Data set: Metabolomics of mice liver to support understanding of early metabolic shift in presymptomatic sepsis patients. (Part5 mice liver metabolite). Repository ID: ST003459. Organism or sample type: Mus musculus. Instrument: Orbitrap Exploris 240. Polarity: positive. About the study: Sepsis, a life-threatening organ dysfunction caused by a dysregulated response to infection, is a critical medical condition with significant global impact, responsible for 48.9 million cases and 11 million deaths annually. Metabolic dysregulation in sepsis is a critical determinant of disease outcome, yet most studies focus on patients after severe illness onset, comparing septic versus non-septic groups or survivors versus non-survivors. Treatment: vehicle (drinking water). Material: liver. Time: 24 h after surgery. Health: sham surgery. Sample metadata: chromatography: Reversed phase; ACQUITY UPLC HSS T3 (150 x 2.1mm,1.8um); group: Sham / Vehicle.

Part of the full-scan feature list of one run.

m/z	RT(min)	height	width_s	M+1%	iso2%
269.211	12.49	8.5e4	42	-	-
609.381	12.49	8.2e4	26	-	-
495.224	12.50	8.4e4	44	-	-
510.401	12.52	2.5e5	7	-	-
87.077	12.54	2.3e5	33	-	-
477.301	12.55	8.9e4	9	-	-
200.165	12.56	8.3e4	14	-	-
109.065	12.57	7.9e4	137	-	-
491.309	12.58	8.2e4	15	-	-
466.374	12.60	1.3e5	9	-	-
716.553	12.61	1.2e5	12	44	-
600.698	12.61	7.7e4	18	-	-
546.489	12.62	8.0e4	17	-	-
113.096	12.64	7.9e4	26	-	-
467.301	12.64	7.8e4	6	-	-
221.117	12.65	8.8e4	86	-	-
187.133	12.65	7.7e4	19	-	-
672.525	12.66	2.1e5	13	40	-
535.336	12.67	7.7e4	21	-	-
422.348	12.68	8.0e4	3	-	-
287.149	12.69	7.6e4	28	-	-
628.499	12.71	3.2e5	12	35	-
483.816	12.72	9.1e4	11	-	-
691.350	12.73	1.2e5	9	-	-
380.301	12.73	9.7e4	3	-	-
584.473	12.76	3.9e5	13	34	-
625.588	12.78	8.1e4	11	-	-
285.221	12.79	1.1e5	7	-	-
540.447	12.80	4.3e5	13	37	-
491.309	12.80	9.5e4	70	-	-
70.065	12.80	8.2e4	94	-	-
521.829	12.81	1.0e5	12	-	-
535.335	12.83	9.8e4	9	-	-
123.055	12.84	7.8e4	36	-	-
277.180	12.85	9.1e4	59	-	-
481.817	12.85	7.8e4	20	-	-
496.421	12.87	4.2e5	12	30	-
415.211	12.87	8.7e4	40	-	-
272.258	12.87	8.0e4	29	-	-
325.199	12.87	7.7e4	12	-	-
